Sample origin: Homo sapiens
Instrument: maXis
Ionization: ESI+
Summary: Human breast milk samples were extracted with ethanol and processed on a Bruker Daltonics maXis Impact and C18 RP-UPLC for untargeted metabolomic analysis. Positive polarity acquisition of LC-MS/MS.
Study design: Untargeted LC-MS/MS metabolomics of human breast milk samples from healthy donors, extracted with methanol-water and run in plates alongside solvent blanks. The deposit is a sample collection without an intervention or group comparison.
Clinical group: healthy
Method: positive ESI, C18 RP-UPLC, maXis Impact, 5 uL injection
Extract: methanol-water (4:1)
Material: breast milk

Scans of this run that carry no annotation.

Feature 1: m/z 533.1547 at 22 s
381.067,3 363.096,8 363.060,6 362.096,100 354.094,5 353.090,52 344.082,12 332.086,4 323.081,5 321.049,15 281.071,24 279.038,12 273.073,4 272.065,39 263.059,27 261.027,7 251.058,3 209.049,3 200.043,20 191.038,32 182.033,13.

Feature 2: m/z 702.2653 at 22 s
365.105,20 363.098,6 362.096,100 353.091,13 343.124,7 325.113,22 281.070,6 272.065,8 263.058,3 163.060,52 145.049,18 127.039,4.

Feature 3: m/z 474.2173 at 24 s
369.032,3 365.098,4 363.110,3 325.110,5 212.996,3 200.856,3 184.003,3 163.062,16 145.051,6 133.071,4 132.101,100 132.067,12 128.033,5 127.041,7 97.029,5 86.096,14 85.033,4.

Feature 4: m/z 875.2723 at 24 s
533.654,5 533.154,12 363.099,7 362.096,100 353.093,4.

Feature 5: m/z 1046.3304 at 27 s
534.154,6 533.655,16 533.155,42 365.106,17 363.097,9 362.097,100 343.125,3 325.113,5 163.059,5.

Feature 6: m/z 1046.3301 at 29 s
534.157,8 533.656,18 533.155,37 365.105,16 363.098,10 362.097,100 343.123,4 325.113,4 163.059,4.

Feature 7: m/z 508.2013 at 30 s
365.104,17 361.076,3 168.060,4 167.087,5 166.086,82 163.065,6 149.061,4 131.050,9 127.040,4 121.085,6 120.081,100.

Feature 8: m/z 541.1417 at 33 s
435.117,13 415.048,10 398.048,10 397.046,54 381.036,9 380.037,11 379.030,69 365.111,10 361.093,9 352.070,10 337.022,27 319.012,14 300.998,12 289.051,8 288.997,8 281.053,9 280.051,10 279.037,9 278.995,10 277.001,100 258.992,8 234.993,13 228.977,12 216.976,29 200.089,8 198.968,10 145.050,16 91.040,8.

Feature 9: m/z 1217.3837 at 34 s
876.294,12 704.725,8 704.211,8 535.156,4 534.658,8 534.160,23 533.656,38 533.155,89 366.135,5 365.106,14 364.092,4 363.100,15 362.097,100 360.154,6 344.148,3 344.125,3 343.117,9 325.111,9 163.060,7.

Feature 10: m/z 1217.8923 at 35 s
877.310,4 876.302,5 705.227,4 704.216,9 702.249,4 535.645,3 534.672,5 534.159,9 533.657,40 533.154,100 366.135,5 365.106,26 364.104,7 363.096,17 362.096,94 360.153,7 343.123,11 325.112,9 204.086,3.

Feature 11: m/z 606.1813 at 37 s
435.122,29 411.013,7 406.129,7 389.022,7 373.034,7 366.103,6 365.105,11 364.096,11 363.099,6 362.096,100 353.090,34 332.091,9 321.047,20 316.102,7 281.069,11 276.996,5 272.162,6 272.073,11 267.985,6 265.066,6 264.069,22 263.061,16 206.982,6 200.043,10 191.038,22 182.033,6 175.049,7 161.026,7.

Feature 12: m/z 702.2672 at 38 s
365.105,19 363.098,7 362.097,100 353.094,16 344.085,4 343.127,3 325.112,12 281.069,11 272.064,8 263.060,5 191.038,3 163.060,35 145.050,10.

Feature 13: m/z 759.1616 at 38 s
663.195,6 604.156,9 603.145,52 543.127,7 496.562,7 484.099,10 483.104,100 437.052,13 436.966,6 435.054,41 419.038,17 418.049,9 417.440,5 417.048,65 381.085,7 366.140,9 365.111,9 363.098,5 322.049,8 321.050,77 310.010,6 307.040,6 297.049,6 280.040,7 279.041,43 263.056,6 261.029,16 163.057,6.

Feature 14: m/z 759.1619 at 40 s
604.191,4 603.147,38 513.120,4 485.102,4 484.108,17 483.103,100 466.570,6 437.066,11 435.058,51 421.035,5 419.063,8 418.048,9 417.046,55 411.885,4 411.041,4 399.073,4 393.075,6 382.071,4 381.068,4 322.054,4 321.049,53 291.039,9 283.035,5 279.080,4 279.036,43 261.026,21 224.983,4 205.087,5.

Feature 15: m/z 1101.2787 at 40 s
761.166,26 760.162,9 759.160,59 748.152,5 724.207,9 723.189,13 666.180,3 663.165,7 606.694,3 605.194,3 604.153,26 603.141,100 545.144,4 543.208,3 543.117,4 484.104,7 483.100,43 437.053,5 436.052,4 435.060,28 419.046,6 417.042,8 321.046,6 204.128,5.

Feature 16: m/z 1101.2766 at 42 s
761.167,13 760.163,12 759.164,55 739.097,4 731.078,4 724.180,5 723.190,16 707.164,4 640.111,4 613.070,4 605.140,9 604.157,10 603.141,100 567.614,4 543.120,6 541.033,4 484.105,9 483.102,19 438.057,4 437.057,10 436.051,8 435.120,3 435.055,28 418.046,4 417.051,24 365.107,11 321.051,9 279.038,8.

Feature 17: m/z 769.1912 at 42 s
622.023,8 605.147,13 604.154,17 603.140,25 542.078,6 530.099,7 522.604,7 518.107,6 513.106,7 484.107,25 483.104,100 459.544,6 437.009,6 434.987,6 430.060,9 427.077,48 398.685,7 393.071,11 367.995,6 367.095,8 366.105,16 365.105,56 357.041,8 323.053,6 321.049,65 279.111,6 279.033,19 261.023,24.

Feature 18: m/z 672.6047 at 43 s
622.037,6 483.095,7 451.049,5 436.151,5 426.956,5 381.090,6 363.097,18 362.096,100 354.105,5 353.090,58 349.065,5 332.091,5 323.082,8 321.052,5 314.069,5 281.073,15 274.064,5 272.064,48 263.058,6 251.060,7 236.051,6 227.062,7 209.041,6 200.038,6 191.039,15 182.032,8 153.029,5 127.043,6.

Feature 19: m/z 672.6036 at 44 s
622.032,12 575.978,8 483.112,14 378.027,7 365.104,18 363.119,9 362.096,100 353.091,63 344.084,14 321.044,13 282.067,16 281.069,45 279.039,10 272.062,32 263.056,26 262.029,6 261.030,7 251.060,15 250.050,7 236.058,7 219.014,6 209.042,7 201.050,10 200.044,24 191.040,28 184.026,6 182.891,6 182.030,11.

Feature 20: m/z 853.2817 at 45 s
811.040,5 623.158,6 604.564,6 561.105,8 560.128,5 513.167,5 512.169,32 511.164,100 420.074,5 367.154,7 367.083,5 366.142,17 365.103,18 329.034,5 321.043,7 204.087,56 186.085,7 168.061,6 138.052,7.

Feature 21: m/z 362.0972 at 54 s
347.088,31 305.084,30 279.039,98 263.060,19 261.027,46 247.931,20 231.027,22 225.981,19 219.020,28 209.038,24 203.051,20 201.044,18 200.047,18 191.038,100 182.032,28 179.018,17 177.006,37 163.066,22 161.034,28 156.042,27 145.048,24 140.023,19 137.020,21 131.018,19 127.036,19 119.010,21 98.975,19 91.035,26.

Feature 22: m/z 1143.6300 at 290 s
1052.603,27 1051.588,26 862.465,20 785.958,14 697.367,19 625.365,19 624.373,22 598.301,22 572.341,17 533.307,20 511.288,29 454.246,18 453.250,18 436.254,56 422.244,21 355.237,27 354.181,20 342.186,15 327.169,31 324.175,17 323.171,29 299.172,16 280.170,28 230.116,17 226.118,100 211.146,27 183.148,44 169.134,20.

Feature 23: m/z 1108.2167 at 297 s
1074.686,9 941.600,10 879.488,9 780.417,26 697.375,9 640.881,12 626.878,9 598.298,7 555.308,16 485.294,8 452.288,9 437.259,16 436.254,41 424.286,7 408.263,19 383.230,9 345.177,100 337.103,10 231.099,8 227.117,8 226.120,97 213.084,12 211.143,18 209.092,8 198.123,25 184.151,8 183.148,27 101.070,10.

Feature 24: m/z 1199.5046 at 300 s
1190.662,11 1059.624,31 1016.082,13 946.538,17 688.383,46 687.879,63 687.381,61 655.377,11 640.360,12 624.374,13 598.296,28 511.289,26 487.275,14 483.302,20 469.275,12 440.249,20 437.257,26 436.253,32 408.264,16 339.204,12 327.156,13 323.169,24 309.156,18 226.154,13 226.117,100 211.141,24 183.149,27 129.104,13.

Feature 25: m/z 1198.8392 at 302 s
1059.616,32 721.425,20 688.385,19 687.883,66 687.383,75 640.376,23 624.367,32 598.302,30 511.287,68 470.245,29 469.273,30 452.295,20 440.245,35 436.257,56 327.168,20 323.171,33 309.163,27 295.185,22 294.183,18 286.141,21 244.165,34 242.156,20 227.122,22 226.118,100 211.142,38 198.125,19 183.149,43 115.085,19.

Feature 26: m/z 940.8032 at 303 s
753.436,23 697.371,22 640.887,21 640.375,38 624.378,27 598.311,18 584.335,20 511.288,22 507.221,20 470.241,22 453.246,20 444.242,16 436.254,25 354.175,36 339.202,18 323.171,37 280.167,19 257.126,19 245.127,17 230.113,16 226.117,100 217.131,19 212.145,20 211.143,50 205.119,21 198.120,18 183.148,54 110.071,19.

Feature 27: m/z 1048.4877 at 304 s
946.536,17 862.474,15 855.989,20 697.366,17 679.378,16 630.357,17 624.374,30 598.316,17 553.330,14 511.286,28 487.278,16 452.281,28 448.225,20 440.255,25 436.258,32 354.177,21 339.197,16 325.181,15 323.170,26 308.157,15 280.166,15 226.118,100 211.142,28 198.124,16 197.123,16 183.150,75 110.069,23 101.071,17.

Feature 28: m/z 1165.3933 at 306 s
1143.656,15 1060.623,13 1059.621,20 1015.818,15 862.485,14 753.441,16 697.370,11 640.373,23 624.365,18 598.304,20 511.288,27 470.241,19 452.284,13 440.248,12 437.260,11 436.253,39 354.175,11 339.205,13 327.170,16 323.170,29 309.155,12 257.126,13 226.153,25 226.117,100 211.142,39 198.123,16 183.149,39 110.072,13.

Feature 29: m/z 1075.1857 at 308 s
905.486,20 893.984,19 862.478,16 753.443,21 697.379,21 640.378,29 626.389,17 624.370,26 598.297,16 511.281,26 484.787,17 470.247,19 453.251,17 452.288,16 444.238,17 440.246,17 436.258,37 327.167,23 325.182,21 323.168,39 309.157,23 242.145,18 226.156,25 226.117,100 211.143,77 184.150,16 183.149,72 101.074,19.

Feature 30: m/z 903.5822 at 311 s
836.525,30 812.433,17 697.376,17 648.445,19 624.374,41 511.278,19 507.226,21 453.249,26 448.233,20 436.253,27 422.236,21 359.207,16 354.176,38 327.167,29 294.182,20 231.115,31 228.135,19 227.122,25 226.153,25 226.118,100 211.143,70 203.120,39 197.127,32 183.148,49 169.135,24 156.120,17 155.118,33 115.088,17.

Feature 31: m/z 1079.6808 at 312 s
1059.631,13 949.531,14 947.544,14 836.525,21 729.412,15 697.363,16 666.361,13 662.427,12 624.368,25 598.300,30 507.225,20 453.241,16 452.287,16 426.246,12 354.174,42 327.167,18 323.173,25 280.166,20 260.106,19 240.098,14 226.156,18 226.117,100 211.143,27 203.121,15 198.123,18 183.148,36 155.118,28 129.105,12.

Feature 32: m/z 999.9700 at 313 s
697.371,20 625.376,16 624.369,26 598.305,17 511.284,22 507.224,22 470.243,18 453.244,21 436.256,28 399.222,22 381.211,17 371.228,20 354.178,27 339.207,20 327.167,16 326.186,15 323.171,25 295.179,17 286.145,22 282.181,16 268.126,43 233.126,19 226.117,100 211.145,32 198.129,22 183.148,56 169.133,17 115.089,17.

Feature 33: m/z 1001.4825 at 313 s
862.470,19 663.379,15 604.332,19 572.323,18 511.272,18 453.241,22 436.255,23 408.253,17 399.214,19 381.221,24 371.231,25 354.177,32 339.204,17 325.187,16 324.226,19 323.170,17 309.155,16 286.140,24 268.128,37 257.124,19 227.117,22 226.119,100 211.143,32 198.121,21 183.149,49 181.097,18 157.097,19 110.071,26.

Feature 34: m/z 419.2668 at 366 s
283.144,11 266.135,9 265.132,100 248.125,3 247.122,62 229.111,14 211.100,13.

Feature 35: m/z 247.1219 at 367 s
247.123,100 233.148,7 233.123,7 229.112,23 212.103,13 211.099,41 205.097,8 201.038,6 195.117,7 188.014,6 186.108,8 186.080,6 183.067,6 169.111,6 165.006,6 157.065,6 146.998,7 115.003,8 106.061,8 97.099,9.

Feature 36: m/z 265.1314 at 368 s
265.132,100 261.082,4 256.997,3 254.944,3 248.123,20 247.171,4 247.123,62 230.117,5 229.110,34 216.038,3 212.104,4 211.103,15 173.074,3 173.046,4 164.984,4 135.122,5 84.961,7.

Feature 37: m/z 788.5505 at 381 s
708.387,3 635.870,3 627.684,3 626.100,3 624.794,3 606.554,4 605.803,4 605.547,9 604.549,18 603.531,34 593.039,3 471.200,4 449.973,4 416.918,3 371.903,3 360.903,3 356.173,4 354.013,3 350.268,5 337.283,3 297.204,5 290.980,3 265.252,4 244.983,4 184.074,100 104.109,5 98.109,6 80.950,4.

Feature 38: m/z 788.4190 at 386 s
732.197,3 730.967,3 605.544,9 604.533,8 603.528,20 572.332,5 564.274,3 544.323,6 543.325,13 542.329,29 512.336,3 495.129,3 464.305,3 339.292,4 292.305,4 220.043,4 184.072,100 175.145,3 152.071,7 123.118,3 122.059,4.

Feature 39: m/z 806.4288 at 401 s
806.424,7 789.437,8 771.414,8 770.401,12 716.206,7 662.525,7 608.357,16 590.384,13 590.350,13 561.339,46 560.330,100 543.332,13 542.328,25 489.987,7 472.775,7 439.006,7 390.134,7 342.305,37 341.305,94 316.904,7 220.040,22 212.143,6 206.106,11 188.092,16 170.077,10 152.070,30 140.064,7 104.111,9.

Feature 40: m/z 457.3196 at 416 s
294.166,5 293.163,34 277.180,4 276.155,14 275.152,100 257.143,27 239.132,13.

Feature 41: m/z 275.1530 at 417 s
275.153,100 261.147,1 259.173,3 258.144,7 257.144,20 240.135,5 239.133,23 234.101,1 232.088,1 229.069,2 223.153,1 217.165,1 203.062,1 201.047,1 175.063,2 169.028,1 165.044,1 151.032,1 149.027,1 147.990,1 146.996,2 145.018,2 144.009,1 135.009,1 133.021,1 129.027,1 115.007,2 110.975,1.

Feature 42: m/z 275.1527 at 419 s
275.153,100 261.136,2 258.150,2 257.144,31 253.110,2 242.156,2 241.167,2 241.112,3 240.136,5 239.132,29 231.090,1 216.070,1 205.078,1 199.085,2 179.085,1 175.062,2 161.048,2 155.971,2 139.073,2 139.046,2 84.960,3.

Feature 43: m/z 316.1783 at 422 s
311.176,8 294.169,17 293.163,34 291.132,5 277.183,6 277.153,7 276.158,9 275.152,100 271.102,4 269.081,4 258.151,11 257.142,22 243.098,3 242.167,4 240.141,4 239.128,26 225.052,4 222.955,5 206.076,3 177.164,3 165.034,8 151.092,5 149.064,5 147.123,6 136.954,3 131.973,4 126.986,4 105.034,7.

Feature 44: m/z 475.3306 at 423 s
457.316,8 450.150,4 411.742,3 399.322,4 325.124,3 304.023,4 294.172,9 293.162,45 291.314,3 284.793,3 279.047,4 276.156,18 275.154,100 261.074,4 257.141,27 244.979,3 240.132,6 239.127,15 221.030,4 219.186,3 168.927,5.

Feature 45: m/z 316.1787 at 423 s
311.172,11 294.169,17 293.167,32 281.313,4 277.188,7 277.154,5 276.160,16 275.152,100 274.918,5 273.106,5 271.100,4 262.984,4 258.148,4 257.143,30 249.086,4 241.049,4 239.132,22 210.091,4 195.053,5 194.115,3 185.007,5 172.089,4 140.072,4 134.971,3 127.001,4 123.113,5 120.084,4 115.970,5.

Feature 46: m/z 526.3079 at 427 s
477.236,10 466.236,15 465.232,28 418.323,7 386.683,7 371.219,5 355.300,7 354.310,10 342.305,21 341.304,100 333.205,7 325.235,6 315.202,8 293.167,7 285.084,6 280.006,5 224.085,7 189.094,6 184.075,22 173.022,24 166.067,6 162.941,5 155.985,8 155.013,11 148.973,5 125.001,6 109.104,8 95.088,7.

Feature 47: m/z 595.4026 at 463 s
579.386,4 579.017,3 518.345,4 504.360,4 427.828,3 418.313,3 364.190,3 342.170,3 341.171,4 337.171,10 336.191,17 335.189,100 323.172,4 322.166,3 319.156,13 318.184,18 317.319,4 317.180,84 303.124,3 301.144,6 283.131,6 282.975,3 269.096,3 247.038,3 187.062,4 177.006,7 161.067,3.

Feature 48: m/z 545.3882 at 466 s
545.384,3 417.135,3 415.680,4 379.297,3 369.205,4 353.195,3 341.324,3 337.197,4 336.191,14 335.190,83 319.188,4 318.183,16 317.251,4 317.179,100 306.028,4 301.203,4 294.285,4 216.978,5 175.149,3 160.128,4 128.964,3.

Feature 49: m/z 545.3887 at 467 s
542.514,7 506.361,4 485.116,5 461.269,4 449.232,6 434.332,5 413.824,5 405.310,10 375.952,4 371.210,5 365.109,6 358.385,5 354.195,4 336.196,29 335.188,99 318.185,20 317.177,100 302.202,4 301.195,7 265.841,4 255.018,5 217.059,4 211.205,6 203.030,5 178.130,5 169.025,7 150.053,5 136.119,5.

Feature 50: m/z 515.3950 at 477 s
406.258,9 405.253,41 389.244,6 388.254,12 387.240,65 369.241,8 357.241,5 350.762,50 350.256,66 349.223,11 332.221,21 331.216,100 314.288,6 313.204,36 295.195,30 241.148,5 240.146,9 231.141,83 224.053,7 223.048,79 194.122,6 185.033,8 167.022,37 149.012,25 131.001,18 112.029,20 96.093,6 95.084,8.

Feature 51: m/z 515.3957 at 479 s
406.261,9 405.254,24 388.251,12 387.243,59 351.280,9 351.258,8 350.763,17 350.255,94 349.228,15 332.222,18 331.218,100 313.207,22 295.199,42 252.154,8 240.147,9 239.235,17 232.150,17 231.142,89 223.049,53 199.934,7 196.120,8 185.124,8 167.022,33 149.010,20 131.001,11 123.131,9 112.028,12 81.072,8.
